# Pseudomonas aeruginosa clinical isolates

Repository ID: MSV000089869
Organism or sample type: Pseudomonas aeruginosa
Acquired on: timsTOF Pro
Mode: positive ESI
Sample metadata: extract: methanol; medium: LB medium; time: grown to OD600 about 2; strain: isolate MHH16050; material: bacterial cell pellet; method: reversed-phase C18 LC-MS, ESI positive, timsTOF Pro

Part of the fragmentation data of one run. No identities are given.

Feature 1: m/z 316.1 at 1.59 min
56.8 37
70.7 44
74.7 23
83.6 55
84.6 999
84.6 32
85.6 36
86.6 36
101.5 216
102.4 32
110.4 29
126.3 27
128.3 77
129.2 121
143.2 141
146.2 106
147.1 25
158.1 33
171.0 81
194.9 20
239.8 43

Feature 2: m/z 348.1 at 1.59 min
72.7 37
84.6 34
84.6 29
86.6 98
97.5 101
102.4 23
119.3 98
132.3 163
136.2 999
137.2 68
166.0 39

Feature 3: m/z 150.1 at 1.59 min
56.8 999
61.8 876
74.7 115
74.7 101
75.6 23
84.6 75
85.6 56
87.5 178
102.4 335
104.4 824
105.4 25
133.2 497
134.2 24
150.1 23

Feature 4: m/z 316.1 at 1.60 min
56.8 39
60.8 28
70.7 67
72.7 38
83.6 34
84.6 999
84.6 28
85.6 38
101.5 224
110.4 23
126.3 25
128.3 117
129.2 231
130.2 24
143.2 113
146.2 201
154.1 24
156.1 21
169.0 24
171.0 184
194.9 22

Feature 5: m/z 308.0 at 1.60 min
56.8 55
59.8 271
60.7 22
76.6 999
84.6 813
85.6 21
87.5 117
87.6 27
88.5 61
96.5 21
113.3 26
116.3 56
130.2 238
131.2 24
132.3 38
141.1 36
142.1 183
144.1 115
162.0 534
163.0 26
170.0 67
178.9 272
179.9 59
186.9 44
214.8 26
232.8 53
244.8 64
308.0 25

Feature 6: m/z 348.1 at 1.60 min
56.8 30
72.7 48
74.7 30
84.6 72
84.6 27
86.6 303
97.5 99
102.4 24
119.3 106
120.3 29
129.3 24
130.2 27
132.3 131
136.2 999
137.2 80
152.1 37
155.1 22

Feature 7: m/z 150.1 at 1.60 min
56.8 999
57.8 27
61.8 762
62.7 27
74.7 109
74.7 56
84.6 45
85.6 60
87.5 221
102.4 319
104.4 719
105.4 35
133.2 414
134.2 40
150.1 36

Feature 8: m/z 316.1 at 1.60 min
56.8 43
60.8 46
70.7 29
83.6 57
84.6 999
85.6 55
101.5 267
102.5 23
126.3 28
128.3 130
129.2 193
130.2 57
143.2 208
146.2 115
156.1 32
171.0 148
239.8 43

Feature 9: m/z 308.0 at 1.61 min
56.8 76
59.8 135
76.6 999
77.6 22
78.6 25
80.6 56
84.6 698
85.6 32
86.6 48
87.5 26
116.3 141
130.2 179
132.3 47
142.1 100
144.1 111
161.0 20
162.0 320
163.0 40
170.0 73
178.9 133
179.9 20
214.8 26
232.8 55
233.8 29
244.8 36
290.9 30

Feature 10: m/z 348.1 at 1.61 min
69.7 21
72.7 49
84.6 67
84.6 30
86.6 276
92.5 57
97.5 100
106.4 48
119.3 164
132.3 168
136.2 999
137.2 69
152.1 38
166.0 23
198.9 31
216.9 27

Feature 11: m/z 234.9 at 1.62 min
56.8 147
57.8 121
57.8 147
58.8 193
70.7 638
72.7 101
73.7 124
81.6 90
82.6 468
83.6 118
84.6 344
93.5 182
110.4 849
111.4 101
118.3 104
121.3 121
139.2 182
147.1 136
155.1 115
160.0 78
162.1 306
181.9 72
187.9 98
190.9 75
194.8 113
206.9 124
216.9 104
234.9 999

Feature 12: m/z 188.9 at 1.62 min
55.8 153
68.7 105
69.7 141
72.7 866
77.6 178
79.1 138
83.6 146
84.6 841
91.5 221
98.5 115
102.4 105
105.4 181
118.3 151
119.3 143
129.3 133
130.2 206
132.1 83
141.1 73
142.2 93
143.1 63
143.1 75
153.1 178
154.1 98
168.0 75
169.0 191
171.0 776
172.0 113
189.0 999

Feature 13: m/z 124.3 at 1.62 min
52.8 13
53.8 13
61.7 11
71.2 15
76.1 13
78.6 150
80.6 188
106.4 34
122.3 19
124.3 999
124.3 11

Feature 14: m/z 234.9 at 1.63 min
56.8 144
66.7 93
70.7 201
71.2 121
71.7 93
81.6 149
82.6 234
83.6 196
84.6 136
84.6 255
85.6 90
93.5 260
97.5 131
110.4 999
117.3 88
128.3 98
138.2 75
146.1 131
154.1 113
155.1 155
157.9 75
164.1 90
169.1 51
172.0 108
187.0 100
198.9 80
206.9 70
234.9 842

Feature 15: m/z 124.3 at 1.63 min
51.8 35
52.8 15
52.8 53
53.8 40
72.7 15
77.6 19
78.6 225
79.6 37
80.6 210
80.9 5
96.5 13
106.4 43
106.4 15
108.4 13
122.3 13
124.3 999

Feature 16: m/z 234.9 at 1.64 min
55.8 117
55.8 101
56.8 241
56.8 117
70.7 291
71.7 119
81.6 199
82.6 416
83.6 230
84.6 138
85.6 122
93.5 374
110.4 816
111.4 101
129.3 127
143.1 64
146.1 191
159.1 85
166.0 111
167.1 77
175.0 74
190.9 119
205.9 132
206.9 85
216.7 114
216.9 119
217.9 87
234.9 999

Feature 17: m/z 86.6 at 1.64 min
46.8 11
56.8 177
57.8 310
58.8 170
69.7 350
70.6 31
70.7 53
70.7 23
71.7 102
72.7 39
86.6 238
86.6 999

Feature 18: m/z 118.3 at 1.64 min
55.8 26
55.8 265
56.8 103
57.8 77
58.8 476
59.8 350
72.7 999
73.7 38
100.4 23
118.3 724

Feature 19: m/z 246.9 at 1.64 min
55.8 235
69.7 84
72.7 999
73.7 40
84.6 182
84.6 77
85.6 36
85.6 41
86.6 760
87.6 39
101.5 38
118.3 146
130.2 81
132.3 33
133.2 118
134.2 40
140.2 23
148.1 148
155.1 29
183.0 57

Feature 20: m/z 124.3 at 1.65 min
50.8 23
51.8 27
52.8 93
52.8 21
53.8 82
78.6 323
79.6 46
80.6 215
81.6 26
89.0 23
94.5 19
95.5 19
97.5 32
106.4 69
107.4 25
124.3 999

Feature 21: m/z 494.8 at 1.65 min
56.8 105
70.7 91
74.7 486
84.6 378
85.6 78
86.6 202
97.5 68
102.4 493
124.3 70
133.2 75
135.2 120
136.2 108
140.2 169
148.1 260
152.1 999
168.0 95
185.0 178
202.9 664
206.9 78
227.8 80
230.8 334
243.8 71
262.8 342
346.2 148
386.1 73
414.7 100
469.4 70
476.5 80

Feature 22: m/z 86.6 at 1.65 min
53.8 48
56.8 257
57.8 629
58.8 41
68.7 42
69.7 369
70.7 164
70.7 40
71.7 39
86.6 25
86.6 999
86.7 26

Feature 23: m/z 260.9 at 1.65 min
69.7 50
72.7 103
84.6 38
84.6 40
86.6 999
87.6 44
129.3 220
130.2 37
132.3 341
133.3 24
148.1 38

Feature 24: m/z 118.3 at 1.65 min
55.8 297
56.8 28
57.8 76
58.8 522
59.8 217
72.7 999
73.7 31
83.6 27
118.3 842

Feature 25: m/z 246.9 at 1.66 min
55.8 96
56.8 75
57.8 85
69.7 77
70.7 31
72.7 776
84.6 264
84.6 50
86.6 999
87.6 38
87.6 46
102.4 45
118.3 39
130.2 38
133.2 168
148.1 66
183.0 50
228.9 24

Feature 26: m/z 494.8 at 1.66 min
56.8 89
70.7 118
72.7 107
74.7 627
84.6 630
86.6 139
88.5 105
94.5 69
101.5 79
102.4 484
109.4 69
112.4 189
126.3 98
130.2 120
135.2 351
136.2 118
140.2 208
148.1 258
152.1 999
159.1 121
184.9 107
185.0 87
202.9 809
203.9 69
216.9 72
230.8 451
262.8 517
346.2 108

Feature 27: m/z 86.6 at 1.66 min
45.9 45
53.8 23
56.8 288
57.8 343
58.8 78
67.7 32
69.7 321
70.7 17
71.7 47
72.7 17
86.6 56
86.6 999
86.9 7

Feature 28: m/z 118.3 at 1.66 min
45.9 30
55.8 377
56.8 33
56.8 39
57.8 26
58.8 601
59.8 176
72.7 999
83.5 29
84.6 23
101.4 39
118.3 728

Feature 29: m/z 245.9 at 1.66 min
55.8 111
56.8 82
57.8 32
69.7 68
70.7 63
72.7 582
84.6 239
84.6 61
86.6 999
88.5 57
102.4 66
116.3 32
118.3 101
130.2 75
133.2 144
134.2 36
148.1 118
183.0 65
208.8 25
228.9 25

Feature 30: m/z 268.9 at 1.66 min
56.8 39
66.7 48
81.6 25
83.6 158
86.6 89
93.5 122
93.5 23
95.5 22
110.4 999
111.4 76
119.3 71
121.3 33
132.3 49
136.2 96
137.2 221
138.2 27
141.1 56
150.1 21
155.0 26
156.1 21
157.1 25
170.0 27
178.0 43
222.9 59
268.9 30

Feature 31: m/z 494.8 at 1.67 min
56.8 126
70.7 91
74.7 229
84.6 279
101.5 61
102.4 142
128.3 52
130.2 98
130.2 56
135.2 190
139.2 76
140.2 252
148.1 152
152.1 999
158.1 60
159.1 87
184.9 54
186.9 67
198.9 55
202.9 515
226.8 87
227.8 52
230.8 204
244.8 146
262.8 224
263.8 77
310.0 74
346.2 86

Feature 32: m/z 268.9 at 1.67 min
56.8 52
81.6 22
83.6 145
86.6 101
93.5 86
94.5 31
95.5 26
110.4 42
110.4 999
111.4 44
121.3 37
132.3 36
136.2 89
137.2 276
138.2 29
156.1 27
222.9 58
250.9 22
268.9 43

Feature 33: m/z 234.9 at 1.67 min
55.8 78
56.8 119
68.7 68
70.7 438
76.6 71
79.6 69
81.6 183
82.6 153
83.6 80
84.6 73
86.6 107
87.5 87
88.5 77
110.4 999
130.3 105
138.2 59
146.1 219
146.1 50
162.1 87
163.1 77
166.0 71
171.9 71
177.5 75
204.9 50
216.9 110
217.9 50
218.8 50
234.9 819

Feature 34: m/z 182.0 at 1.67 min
65.7 136
69.7 92
74.7 80
77.6 105
84.6 73
87.6 85
91.5 637
95.5 100
97.9 86
98.4 112
118.3 62
119.3 466
120.3 73
123.3 620
124.3 71
131.1 65
136.2 999
137.2 53
137.2 67
142.0 27
147.1 71
152.1 21
165.0 123

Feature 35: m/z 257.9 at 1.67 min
55.8 50
56.8 49
61.7 51
70.7 52
84.6 972
84.6 188
86.6 141
92.5 52
112.3 53
114.4 57
119.3 57
127.2 44
129.3 47
130.2 999
130.3 59
136.2 57
147.2 38
156.1 77
158.0 26
167.0 114
192.8 92
192.9 37
204.9 27
212.9 32
213.9 32
223.9 32
240.9 54
254.9 43

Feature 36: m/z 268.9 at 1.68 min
56.8 25
83.6 133
86.6 72
93.5 24
110.4 999
111.4 34
121.3 42
132.3 20
136.2 62
137.2 252
138.2 27
138.2 50
156.1 46
178.0 30
222.9 31
268.9 24

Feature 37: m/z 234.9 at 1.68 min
59.8 63
70.7 297
71.6 44
71.7 52
76.6 50
78.6 44
81.6 70
82.6 420
83.6 347
93.5 152
103.4 58
110.4 999
119.3 45
121.3 51
125.3 72
129.3 73
138.2 97
143.1 46
146.1 343
146.2 49
153.1 51
162.1 68
166.0 39
172.0 44
175.0 42
206.9 47
216.9 81
234.9 692

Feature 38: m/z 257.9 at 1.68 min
56.8 81
70.7 145
72.7 32
77.6 43
84.6 999
84.6 64
85.6 44
85.6 28
86.6 32
110.4 61
126.8 50
129.2 33
129.3 89
130.2 872
130.3 44
146.1 39
147.1 33
147.2 39
156.1 30
167.0 25
194.9 53
198.9 30
199.8 33
212.9 38
222.9 27
223.9 28
240.8 80
240.9 31

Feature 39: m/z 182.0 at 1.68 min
51.8 93
55.8 89
57.7 189
77.6 471
81.6 138
84.6 161
84.6 170
91.5 999
92.5 79
93.5 144
95.5 244
99.5 74
112.4 87
119.3 522
120.0 30
123.3 732
136.1 26
136.2 977
137.1 38
141.1 93
147.1 199
165.0 42

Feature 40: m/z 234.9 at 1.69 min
54.8 71
60.8 70
70.7 525
74.7 108
81.6 207
82.6 221
83.6 116
84.6 64
87.6 68
93.5 238
110.4 999
120.3 64
121.3 70
121.3 75
128.2 122
129.3 63
138.2 136
146.1 203
150.1 61
154.1 64
162.1 158
166.0 169
206.9 97
215.9 56
216.9 116
217.8 54
217.9 73
234.9 933

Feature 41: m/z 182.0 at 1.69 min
65.7 149
74.7 95
77.6 260
84.6 119
87.6 75
91.5 999
95.5 338
105.4 125
106.4 68
107.4 141
108.0 21
117.3 96
119.3 575
123.3 497
129.1 21
136.1 24
136.2 855
136.7 59
137.2 105
147.1 53
165.0 95

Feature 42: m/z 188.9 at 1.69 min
55.8 175
65.7 165
70.7 182
72.7 723
77.6 149
84.6 149
84.6 344
86.6 503
91.5 227
104.4 152
113.4 146
115.3 279
116.3 136
118.3 419
126.3 279
130.2 152
142.2 97
143.2 198
144.2 71
154.0 84
154.1 55
158.1 65
169.0 311
171.0 853
172.0 78
188.9 999

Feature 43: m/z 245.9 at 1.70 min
55.8 23
56.8 21
69.7 48
72.7 237
74.7 22
84.6 156
84.6 63
86.6 999
87.6 28
87.6 43
88.5 31
102.4 33
116.3 22
118.3 43
133.2 205
134.2 20
183.0 43
228.9 23

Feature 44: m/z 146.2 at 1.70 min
56.8 142
65.7 123
69.7 38
80.1 81
82.6 47
84.6 999
85.6 57
85.6 71
87.6 44
91.5 28
98.4 57
100.4 30
105.4 77
118.3 81
128.2 136
130.3 105
146.1 69
146.1 150
146.1 55

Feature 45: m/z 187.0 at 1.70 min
68.7 164
70.7 856
71.7 130
72.7 208
84.6 365
86.6 259
88.5 126
99.5 276
99.5 112
100.5 140
103.4 123
115.9 181
116.3 965
117.1 51
128.3 147
130.3 327
130.3 160
142.2 95
142.2 109
144.1 133
146.0 109
147.2 102
165.1 109
169.0 116
170.0 106
186.9 999
187.0 157
187.0 136

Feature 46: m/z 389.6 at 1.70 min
84.6 999
84.6 66
85.6 48
86.6 532
96.5 32
101.5 74
129.2 92
129.3 44
130.2 424
131.2 29
132.3 272
147.1 188
147.2 32
190.9 40
211.9 43
212.9 45
214.9 63
222.8 66
239.8 68
240.8 468
241.8 50
241.9 31
242.9 54
257.9 472
257.9 82
258.9 44
260.9 55
275.9 39

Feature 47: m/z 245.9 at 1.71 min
56.8 32
69.7 59
70.7 50
72.7 192
84.6 155
84.6 53
86.6 999
87.6 27
87.6 53
102.4 42
116.3 25
118.3 46
133.2 217
134.2 43
183.0 34
184.0 24

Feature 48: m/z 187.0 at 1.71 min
56.8 64
65.7 89
70.7 96
72.7 65
76.7 73
77.6 76
84.6 253
84.6 370
85.6 62
86.6 191
90.5 45
101.5 109
116.3 382
117.3 60
126.3 71
127.3 64
130.1 113
142.1 53
144.2 67
157.1 69
169.0 60
171.0 69
184.0 44
184.9 55
186.9 999

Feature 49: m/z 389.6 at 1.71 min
84.6 999
84.6 127
85.6 58
86.6 740
87.6 33
98.4 32
102.4 58
129.2 73
130.2 363
132.3 348
133.3 46
147.1 284
147.2 124
149.1 61
194.9 180
211.9 67
212.9 63
213.9 36
214.9 44
222.8 129
239.8 103
240.8 470
241.8 54
242.9 34
257.9 384
258.9 73
275.9 88
389.6 50

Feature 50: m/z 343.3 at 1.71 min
57.8 69
70.7 999
71.7 115
72.7 178
83.6 78
84.6 236
84.6 880
85.6 93
98.5 108
101.5 83
112.4 76
120.3 100
129.3 300
130.2 71
132.3 72
147.1 336
169.1 157
180.0 121
180.9 68
196.9 71
208.9 130
208.9 80
214.8 118
214.9 859
215.9 75
243.9 763
243.9 78
325.2 130

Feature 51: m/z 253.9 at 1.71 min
70.7 676
76.6 95
83.6 195
93.5 103
97.5 114
98.5 303
110.4 426
112.4 114
123.3 92
125.3 111
139.2 92
142.2 106
146.1 92
153.1 122
154.1 109
165.1 103
167.1 456
178.9 206
189.9 164
194.0 774
194.9 999
195.0 103
195.9 161
205.9 106
217.8 164
219.9 103
236.9 114
253.9 342
